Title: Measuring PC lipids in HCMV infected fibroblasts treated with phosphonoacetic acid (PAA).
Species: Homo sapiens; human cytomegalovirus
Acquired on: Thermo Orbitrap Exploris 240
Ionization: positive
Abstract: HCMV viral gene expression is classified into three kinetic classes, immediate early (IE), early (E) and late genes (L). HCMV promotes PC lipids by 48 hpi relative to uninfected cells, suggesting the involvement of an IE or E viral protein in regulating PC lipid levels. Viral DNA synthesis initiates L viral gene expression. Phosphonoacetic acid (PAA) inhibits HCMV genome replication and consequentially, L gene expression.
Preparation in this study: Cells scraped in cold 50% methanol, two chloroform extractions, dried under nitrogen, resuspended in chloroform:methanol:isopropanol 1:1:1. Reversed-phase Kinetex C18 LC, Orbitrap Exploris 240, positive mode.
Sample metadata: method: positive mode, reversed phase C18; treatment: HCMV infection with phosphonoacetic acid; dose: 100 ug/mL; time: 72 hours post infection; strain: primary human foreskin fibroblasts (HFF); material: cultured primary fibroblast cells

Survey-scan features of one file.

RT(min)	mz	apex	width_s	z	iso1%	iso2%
26.72	551.8466	9.3e4	9	-	-	-
26.72	249.1849	9.3e4	13	-	-	-
26.72	722.5047	7.0e4	13	-	-	-
26.72	469.3923	6.2e4	7	-	-	-
26.73	952.5773	1.7e5	13	-	-	-
26.73	865.5293	9.9e4	9	-	-	-
26.75	462.3058	2.3e5	16	-	-	-
26.75	658.5098	2.0e5	14	1	40	-
26.75	996.6045	1.5e5	11	1	81	-
26.75	1040.6305	1.5e5	8	-	-	-
26.75	908.5518	1.4e5	15	1	73	-
26.75	355.0699	1.0e5	21	-	-	-
26.75	634.4518	9.8e4	11	-	-	-
26.75	688.5204	7.3e4	13	-	-	-
26.75	750.5588	6.8e4	11	-	-	-
26.75	255.2319	6.8e4	13	-	-	-
26.75	269.2474	6.6e4	11	-	-	-
26.75	335.1254	6.4e4	17	-	-	-
26.77	570.4573	4.0e5	15	1	29	-
26.77	614.4833	2.8e5	16	1	58	-
26.77	677.5378	1.9e5	8	-	-	-
26.77	428.3369	1.3e5	9	-	-	-
26.77	329.1595	1.2e5	10	-	-	-
26.77	664.5257	8.5e4	13	-	-	-
26.77	273.1848	7.5e4	16	-	-	-
26.77	402.2851	7.5e4	10	-	-	-
26.77	269.1383	6.4e4	4	-	-	-
26.78	403.2327	3.8e5	20	1	25	-
26.78	490.3373	2.4e5	15	1	43	-
26.78	475.2969	2.1e5	10	1	37	-
26.78	512.4155	2.0e5	13	1	40	-
26.78	556.4416	1.9e5	13	-	-	-
26.78	548.3862	1.8e5	13	-	-	-
26.78	394.3527	9.0e4	13	-	-	-
26.80	504.3529	3.5e5	15	-	-	-
26.80	438.3786	2.9e5	16	-	-	-
26.80	425.2146	2.7e5	14	-	-	-
26.80	864.5255	2.1e5	13	-	-	-
26.80	476.3216	1.7e5	18	-	-	-
26.80	343.2114	1.2e5	25	-	-	-
26.80	239.2249	8.4e4	9	-	-	-
26.80	907.2593	7.7e4	13	-	-	-
26.80	352.8975	6.3e4	14	-	-	-
26.82	576.4174	8.4e5	10	1	36	-
26.82	562.4017	6.8e5	9	1	40	-
26.82	482.4049	3.9e5	15	-	-	-
26.82	526.4311	3.6e5	17	-	-	-
26.82	663.5219	2.4e5	10	-	-	-
26.82	534.3704	2.1e5	13	-	-	-
26.82	820.4991	1.8e5	12	1	83	-
26.82	497.2789	1.2e5	12	-	-	-
26.82	371.1013	9.6e4	23	-	-	-
26.82	529.4569	8.1e4	7	-	-	-
26.82	358.3679	7.3e4	12	-	-	-
26.83	251.0468	3.4e5	20	-	-	-
26.83	468.3892	2.2e5	15	-	-	-
26.83	356.3523	1.3e5	14	-	-	-
26.83	649.5065	1.0e5	11	-	-	-
26.83	549.3895	9.9e4	9	-	-	-
26.83	508.3993	7.0e4	12	-	-	-
26.85	228.2321	2.1e5	21	-	-	-
26.85	424.3631	1.8e5	8	-	-	-
26.85	733.4511	1.6e5	13	-	-	-
26.85	776.4728	1.3e5	13	-	-	-
26.85	289.2097	9.3e4	38	-	-	-
26.85	431.2376	6.9e4	9	-	-	-
26.86	732.4469	1.6e5	5	-	-	-
26.86	527.4346	1.1e5	16	-	-	-
26.86	716.5517	9.5e4	13	-	-	-
26.88	430.3890	2.9e5	12	1	28	-
26.88	303.2253	1.9e5	44	-	-	-
26.88	675.1470	1.3e5	13	-	-	-
26.88	672.5253	1.2e5	16	-	-	-
26.91	628.4990	1.7e5	8	-	-	-
26.91	483.4085	1.3e5	16	-	-	-
26.91	730.5674	1.1e5	6	-	-	-
26.91	612.1828	7.6e4	5	-	-	-
26.91	389.2686	6.2e4	5	-	-	-
26.93	278.2454	5.8e5	21	-	-	-
26.93	219.1743	4.2e5	30	1	20	-
26.93	584.4727	2.0e5	14	-	-	-
26.93	850.5094	1.1e5	6	-	-	-
26.93	297.2188	9.9e4	38	-	-	-
26.94	496.4204	2.9e5	13	-	-	-
26.94	464.2923	1.0e5	17	-	-	-
26.94	236.1726	9.3e4	32	-	-	-
26.94	488.8723	7.2e4	9	-	-	-
26.96	225.1961	5.6e5	89	1	16	-
26.96	540.4468	2.4e5	14	1	32	-
26.96	686.5409	1.0e5	9	-	-	-
26.96	642.5146	9.5e4	6	-	-	-
26.96	532.3992	6.8e4	11	-	-	-
26.98	511.5195	1.9e5	16	-	-	-
26.98	356.9093	1.3e5	47	-	-	-
26.98	492.1660	1.3e5	19	-	-	-
26.99	452.3944	1.8e5	16	-	-	-
26.99	628.1946	1.8e5	5	-	-	-
26.99	765.5774	1.0e5	23	-	-	-
26.99	554.4621	9.8e4	8	-	-	-
26.99	668.5219	8.7e4	12	-	-	-
26.99	938.5625	7.3e4	6	-	-	-
27.01	313.2736	1.3e5	18	-	-	-
27.01	279.2487	1.3e5	13	-	-	-
27.01	335.2216	1.2e5	25	-	-	-
27.01	598.4886	1.0e5	11	-	-	-
27.04	256.0461	1.7e5	53	-	-	-
27.04	446.8873	9.1e4	13	-	-	-
27.04	354.2696	8.6e4	13	-	-	-
27.04	215.1542	6.7e4	8	-	-	-
27.06	428.3845	1.1e5	7	-	-	-
27.07	406.3292	3.9e5	11	-	-	-
27.07	611.1842	1.3e5	15	1	63	-
27.07	340.3485	1.0e5	11	-	-	-
27.07	283.2251	7.4e4	12	-	-	-
27.09	443.4206	3.4e5	11	1	27	-
27.09	353.2662	3.3e5	13	-	-	-
27.09	687.2011	8.3e4	6	-	-	-
27.09	217.1072	7.5e4	7	-	-	-
27.10	384.3472	5.9e5	10	1	33	-
27.10	471.4519	4.8e5	12	1	31	-
27.10	457.4362	2.9e5	11	1	40	-
27.10	640.2978	8.7e4	29	-	-	-
27.10	239.2248	8.5e4	13	-	-	-
27.10	251.1642	6.7e4	13	-	-	-
27.12	485.4675	6.6e5	11	1	29	-
27.12	878.5773	2.4e5	4	-	-	-
27.12	321.3153	1.2e5	12	-	-	-
27.12	539.5505	1.2e5	14	-	-	-
27.12	422.3028	1.1e5	6	-	-	-
27.14	317.2410	3.2e5	49	-	-	-
27.14	367.2819	1.1e5	5	-	-	-
27.14	345.2998	1.0e5	14	-	-	-
27.14	663.4542	9.5e4	17	-	-	-
27.14	906.2588	7.7e4	5	-	-	-
27.15	307.2800	1.3e5	9	-	-	-
27.17	702.2133	1.9e5	4	-	-	-
27.17	310.3104	1.2e5	20	-	-	-
27.18	283.2631	3.5e5	17	-	-	-
27.18	685.2035	2.2e5	338	-	-	-
27.18	834.2384	2.1e5	12	-	-	-
27.18	590.4330	6.8e4	10	-	-	-
27.20	750.5580	1.5e5	12	-	-	-
27.22	282.2216	3.4e5	23	-	-	-
27.22	286.3014	2.8e5	14	-	-	-
27.22	359.3156	1.5e5	11	-	-	-
27.22	761.2202	1.4e5	301	-	-	-
27.22	560.4304	1.3e5	13	-	-	-
27.23	483.3468	2.2e5	12	-	-	-
27.23	567.5821	1.6e5	11	-	-	-
27.23	628.8584	1.2e5	34	-	-	-
27.25	381.2977	4.1e5	12	1	35	-
27.25	906.5724	3.4e5	7	1	54	-
27.25	492.8838	1.9e5	40	-	-	-
27.25	363.2528	1.8e5	11	-	-	-
27.25	343.3682	1.4e5	11	-	-	-
27.26	306.2767	6.4e5	12	-	-	-
27.26	698.2547	1.4e5	33	-	-	-
27.30	296.2154	5.7e5	74	-	-	-
27.30	216.1958	2.3e5	12	-	-	-
27.30	341.3050	1.5e5	11	-	-	-
27.31	425.4465	3.9e5	7	-	-	-
27.31	560.8713	2.3e5	18	-	-	-
27.31	294.9387	2.0e5	21	-	-	-
27.33	430.9136	3.2e5	43	-	-	-
27.34	544.4355	2.6e5	12	-	-	-
27.34	518.3836	2.3e5	4	-	-	-
27.38	532.4356	3.5e5	12	-	-	-
27.38	439.4622	3.4e5	11	-	-	-
27.38	564.4257	2.5e5	9	-	-	-
27.39	490.3887	7.9e5	19	-	-	-
27.39	495.4138	5.6e5	16	-	-	-
27.39	200.2009	3.6e5	56	-	-	-
27.39	424.8967	2.2e5	25	-	-	-
27.41	257.1875	3.4e5	17	-	-	-
27.42	481.3985	4.4e5	17	-	-	-
27.44	408.3111	3.5e5	7	-	-	-
27.46	436.3419	6.7e5	12	-	-	-
27.46	216.1960	2.4e5	9	-	-	-
27.47	372.3189	6.3e5	13	-	-	-
27.47	578.4411	4.6e5	15	-	-	-
27.47	532.3993	4.5e5	14	-	-	-
27.49	430.3891	5.7e5	14	-	-	-
27.49	458.4204	4.9e5	11	-	-	-
27.49	546.4148	4.6e5	7	-	-	-
27.49	212.2009	3.8e5	73	-	-	-
27.49	202.1801	3.2e5	16	-	-	-
27.50	783.5747	4.7e5	12	-	-	-
27.50	422.3264	4.0e5	12	-	-	-
27.52	472.4360	6.0e5	16	-	-	-
27.52	312.3261	6.0e5	12	-	-	-
27.52	592.4571	4.8e5	15	-	-	-
27.52	453.3667	3.9e5	12	-	-	-
27.52	520.3994	2.8e5	17	-	-	-
27.54	444.4046	3.1e5	17	-	-	-
27.54	310.2311	2.3e5	60	-	-	-
27.55	549.2406	4.3e5	14	-	-	-
27.57	934.6402	2.3e5	6	-	-	-
27.58	546.4153	1.8e5	7	-	-	-
27.60	360.3235	3.0e5	6	-	-	-
27.60	397.4153	1.7e5	4	-	-	-
